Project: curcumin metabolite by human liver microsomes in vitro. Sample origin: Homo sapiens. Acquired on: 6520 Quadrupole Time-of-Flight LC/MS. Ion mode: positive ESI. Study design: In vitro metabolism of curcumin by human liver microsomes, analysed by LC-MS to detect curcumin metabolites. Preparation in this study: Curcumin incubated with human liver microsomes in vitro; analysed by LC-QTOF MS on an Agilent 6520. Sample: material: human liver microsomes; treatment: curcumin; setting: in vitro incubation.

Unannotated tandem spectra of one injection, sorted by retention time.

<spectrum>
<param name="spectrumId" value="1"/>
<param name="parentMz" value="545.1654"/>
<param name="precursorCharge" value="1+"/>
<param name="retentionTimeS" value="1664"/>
<m_z>184.0775 455.2076 456.1143 133.0901 412.7810 478.2268 193.1516 119.0814 193.1772 104.1001 89.0575 103.0381 101.0596 408.8638</m_z>
<height>1.00 0.80 0.79 0.61 0.57 0.53 0.50 0.46 0.44 0.43 0.42 0.42 0.41 0.40</height>
</spectrum>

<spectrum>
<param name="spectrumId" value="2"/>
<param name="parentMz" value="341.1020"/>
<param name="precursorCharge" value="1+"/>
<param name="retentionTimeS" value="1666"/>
<m_z>57.0699 59.0626 135.0897 95.0867 172.9536 69.0662 109.0968 240.2263 242.8759 133.0842 109.0592 225.0782 139.1036 195.9253</m_z>
<height>1.00 0.61 0.57 0.53 0.53 0.53 0.47 0.46 0.43 0.37 0.36 0.36 0.35 0.34</height>
</spectrum>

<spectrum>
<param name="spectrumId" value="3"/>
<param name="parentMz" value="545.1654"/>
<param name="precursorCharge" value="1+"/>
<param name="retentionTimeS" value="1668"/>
<m_z>507.3654 335.1574 197.0694 233.9724 425.7622 487.2795 390.2491 529.4066 155.0925 479.3123 486.2736 415.1827 123.1132 489.1194</m_z>
<height>1.00 0.99 0.75 0.73 0.70 0.68 0.65 0.64 0.63 0.62 0.60 0.58 0.52 0.52</height>
</spectrum>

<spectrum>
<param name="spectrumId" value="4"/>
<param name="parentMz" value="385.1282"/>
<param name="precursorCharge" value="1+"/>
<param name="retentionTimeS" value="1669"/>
<m_z>184.0705 155.0278 99.0774 59.0541 277.2170 83.0808 359.2499 307.0059 89.0580 175.9614 56.0491 109.0611 369.0879 151.0725</m_z>
<height>1.00 0.90 0.79 0.79 0.73 0.72 0.70 0.69 0.68 0.67 0.66 0.66 0.62 0.57</height>
</spectrum>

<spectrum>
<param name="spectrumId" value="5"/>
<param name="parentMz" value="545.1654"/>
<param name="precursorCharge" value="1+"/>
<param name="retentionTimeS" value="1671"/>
<m_z>89.0618 60.0771 104.1077 405.0984 489.9884 459.3137 343.1910 169.0773 317.8057 206.0772 426.2114 139.1105 486.2852 441.8036</m_z>
<height>1.00 0.81 0.65 0.59 0.56 0.55 0.49 0.48 0.47 0.46 0.44 0.44 0.43 0.42</height>
</spectrum>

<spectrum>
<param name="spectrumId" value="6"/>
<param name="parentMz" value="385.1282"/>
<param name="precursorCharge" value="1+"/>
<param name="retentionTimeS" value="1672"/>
<m_z>71.0840 59.0619 110.1059 123.0785 59.9889 347.2094 328.8814 196.0576 281.0448 123.1114 308.1604 276.9148 287.1522 159.1161</m_z>
<height>1.00 0.91 0.91 0.78 0.70 0.61 0.56 0.55 0.55 0.51 0.49 0.48 0.46 0.45</height>
</spectrum>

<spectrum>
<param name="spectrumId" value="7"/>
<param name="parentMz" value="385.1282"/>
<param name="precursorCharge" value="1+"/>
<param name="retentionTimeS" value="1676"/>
<m_z>89.0620 97.0611 324.3229 259.1265 111.1134 217.1820 59.0525 293.1276 352.1993 225.9856 177.1183 338.9543 254.1084 264.9832</m_z>
<height>1.00 0.92 0.73 0.65 0.64 0.55 0.53 0.52 0.47 0.47 0.45 0.45 0.45 0.43</height>
</spectrum>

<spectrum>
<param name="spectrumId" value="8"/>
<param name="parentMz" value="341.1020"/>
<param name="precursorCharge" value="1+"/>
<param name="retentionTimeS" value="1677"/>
<m_z>179.1006 99.0436 97.0621 59.0574 151.1035 71.0834 163.0723 85.0628 172.9534 85.1020 98.9719 283.1205 303.1199 123.0796</m_z>
<height>1.00 0.90 0.85 0.76 0.73 0.66 0.57 0.54 0.52 0.52 0.50 0.49 0.44 0.42</height>
</spectrum>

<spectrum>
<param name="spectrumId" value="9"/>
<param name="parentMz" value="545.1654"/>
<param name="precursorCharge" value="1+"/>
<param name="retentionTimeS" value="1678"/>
<m_z>59.0544 184.0714 185.0760 531.3072 165.0782 297.0564 255.9559 486.3004 471.1875 343.1680 447.2190 530.1171 427.0628 89.0594</m_z>
<height>1.00 0.99 0.83 0.82 0.66 0.65 0.60 0.59 0.59 0.57 0.56 0.54 0.50 0.49</height>
</spectrum>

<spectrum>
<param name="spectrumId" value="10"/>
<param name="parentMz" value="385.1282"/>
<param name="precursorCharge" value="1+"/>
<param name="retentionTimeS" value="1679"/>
<m_z>109.0985 59.0593 133.0977 250.9093 57.0700 323.2144 108.9065 113.0577 95.0813 327.1743 169.0798 237.1005 211.0835 107.0843</m_z>
<height>1.00 0.98 0.66 0.66 0.54 0.53 0.52 0.50 0.49 0.49 0.47 0.46 0.45 0.45</height>
</spectrum>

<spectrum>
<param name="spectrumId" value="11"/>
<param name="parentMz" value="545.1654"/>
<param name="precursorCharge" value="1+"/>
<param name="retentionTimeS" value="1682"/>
<m_z>486.2562 104.1054 184.0769 529.1997 487.2722 336.1660 89.0558 472.2209 486.7572 107.0853 187.0040 404.8120 477.2619 489.2635</m_z>
<height>1.00 0.45 0.37 0.24 0.23 0.20 0.18 0.17 0.17 0.17 0.16 0.16 0.16 0.15</height>
</spectrum>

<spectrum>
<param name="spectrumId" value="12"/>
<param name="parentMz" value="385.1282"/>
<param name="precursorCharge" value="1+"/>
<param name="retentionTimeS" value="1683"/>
<m_z>123.0788 125.1298 126.1318 179.0154 352.2028 264.1485 111.0833 97.0988 86.0991 97.0626 163.1006 328.2073 369.3666 219.1712</m_z>
<height>1.00 0.71 0.70 0.63 0.62 0.61 0.58 0.55 0.55 0.49 0.47 0.46 0.44 0.38</height>
</spectrum>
